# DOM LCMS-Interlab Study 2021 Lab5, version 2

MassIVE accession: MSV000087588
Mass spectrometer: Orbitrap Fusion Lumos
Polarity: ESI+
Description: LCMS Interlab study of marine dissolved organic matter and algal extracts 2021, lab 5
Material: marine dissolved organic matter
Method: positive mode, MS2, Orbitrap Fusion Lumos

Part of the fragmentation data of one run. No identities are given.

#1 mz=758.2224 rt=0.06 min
STRONG [>50%]	299.062
MEDIUM [15-50%]	167.055 / 239.095 / 355.070 / 359.028 / 415.037 / 429.089 / 503.108
WEAK [<15%]	344.977 / 758.219

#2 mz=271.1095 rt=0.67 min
STRONG [>50%]	83.049 / 173.000 / 271.110
MEDIUM [15-50%]	69.033 / 70.065 / 85.028 / 97.028 / 110.060 / 111.044 / 127.015

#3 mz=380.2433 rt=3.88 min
STRONG [>50%]	380.243
WEAK [<15%]	120.081 / 176.092 / 317.138 / 345.134 / 348.108 / 348.163 / 362.124 / 362.161 / 363.107

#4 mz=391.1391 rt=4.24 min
STRONG [>50%]	257.117 / 267.101 / 285.112 / 313.107 / 327.123 / 345.134 / 355.154 / 359.122 / 359.160 / 373.131

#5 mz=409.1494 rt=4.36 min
STRONG [>50%]	285.112 / 331.118 / 345.134 / 363.145 / 377.134 / 391.146
MEDIUM [15-50%]	313.107 / 373.128 / 377.171 / 391.181

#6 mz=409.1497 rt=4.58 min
STRONG [>50%]	377.133 / 409.153
MEDIUM [15-50%]	243.101 / 271.096 / 285.112 / 303.122 / 331.118 / 345.134 / 363.145 / 391.141

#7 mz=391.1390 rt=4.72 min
STRONG [>50%]	391.141
MEDIUM [15-50%]	267.101 / 285.112 / 299.128 / 313.107 / 327.123 / 331.118 / 345.134 / 373.130 / 373.167

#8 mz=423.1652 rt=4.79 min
STRONG [>50%]	391.149 / 423.171
MEDIUM [15-50%]	299.128 / 327.122 / 345.134 / 359.149 / 377.161 / 387.143 / 391.110 / 405.159

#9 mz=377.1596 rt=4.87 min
STRONG [>50%]	219.113 / 227.106 / 271.096 / 271.133 / 299.128 / 313.143 / 317.138 / 331.117 / 331.154 / 359.150

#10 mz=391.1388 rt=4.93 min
STRONG [>50%]	391.141
MEDIUM [15-50%]	271.096 / 285.112 / 299.128 / 313.107 / 327.123 / 331.118 / 345.133 / 373.130 / 373.167

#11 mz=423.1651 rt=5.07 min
STRONG [>50%]	405.157 / 423.167
MEDIUM [15-50%]	207.975 / 257.117 / 299.127 / 317.138 / 327.123 / 345.134 / 377.160 / 391.147

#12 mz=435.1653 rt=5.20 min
STRONG [>50%]	435.167
MEDIUM [15-50%]	297.112 / 329.138 / 339.123 / 357.134 / 371.149 / 375.145 / 385.130 / 403.145 / 417.157

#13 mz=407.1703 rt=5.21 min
STRONG [>50%]	407.173
MEDIUM [15-50%]	283.097 / 283.133 / 287.127 / 301.107 / 315.123 / 329.139 / 347.150 / 361.128 / 389.161

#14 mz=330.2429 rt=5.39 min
STRONG [>50%]	197.096 / 211.111 / 225.090 / 230.186 / 243.101 / 257.117 / 271.096 / 271.133 / 285.148 / 313.143

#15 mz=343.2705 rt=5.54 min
STRONG [>50%]	343.270
WEAK [<15%]	210.160 / 223.111 / 255.101 / 269.117 / 283.096 / 283.133 / 297.148 / 325.143 / 325.259

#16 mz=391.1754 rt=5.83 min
STRONG [>50%]	391.178
MEDIUM [15-50%]	257.129 / 285.112 / 299.128 / 313.143 / 331.118 / 331.154 / 345.170 / 373.128 / 373.166

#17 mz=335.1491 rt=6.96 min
STRONG [>50%]	215.107 / 275.127 / 335.148
MEDIUM [15-50%]	187.112 / 201.091 / 229.122 / 243.101 / 257.117 / 289.143 / 303.123

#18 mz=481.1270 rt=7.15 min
STRONG [>50%]	481.127
MEDIUM [15-50%]	89.042
WEAK [<15%]	81.070 / 93.070 / 119.085 / 131.085 / 133.101 / 145.101 / 159.117 / 431.170

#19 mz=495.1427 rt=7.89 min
STRONG [>50%]	495.142
WEAK [<15%]	79.054 / 105.070 / 107.085 / 119.085 / 127.057 / 133.101 / 147.080 / 179.106 / 187.078

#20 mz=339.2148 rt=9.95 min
STRONG [>50%]	69.070 / 81.070 / 95.085 / 107.085 / 109.101 / 119.085 / 121.101 / 279.138 / 289.180 / 339.214

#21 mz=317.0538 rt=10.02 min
STRONG [>50%]	317.053
MEDIUM [15-50%]	257.153
WEAK [<15%]	95.085 / 119.085 / 170.108 / 243.137 / 249.184 / 250.188 / 285.148 / 299.200

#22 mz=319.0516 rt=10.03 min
STRONG [>50%]	319.051
MEDIUM [15-50%]	81.069 / 93.070 / 95.085 / 109.101 / 119.085 / 121.101 / 133.101 / 287.164 / 301.216

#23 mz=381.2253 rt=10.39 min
STRONG [>50%]	381.225
WEAK [<15%]	81.070 / 95.085 / 107.085 / 109.101 / 121.101 / 133.101 / 135.117 / 331.226 / 349.237

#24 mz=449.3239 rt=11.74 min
STRONG [>50%]	449.324
WEAK [<15%]	95.085 / 96.983 / 109.101 / 364.315 / 395.087

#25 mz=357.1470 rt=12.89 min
STRONG [>50%]	357.147
WEAK [<15%]	73.926 / 299.870 / 338.936

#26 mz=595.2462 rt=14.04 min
STRONG [>50%]	595.246
WEAK [<15%]	82.943 / 89.059 / 133.086 / 215.138 / 282.979 / 313.203 / 326.667 / 334.973 / 358.762
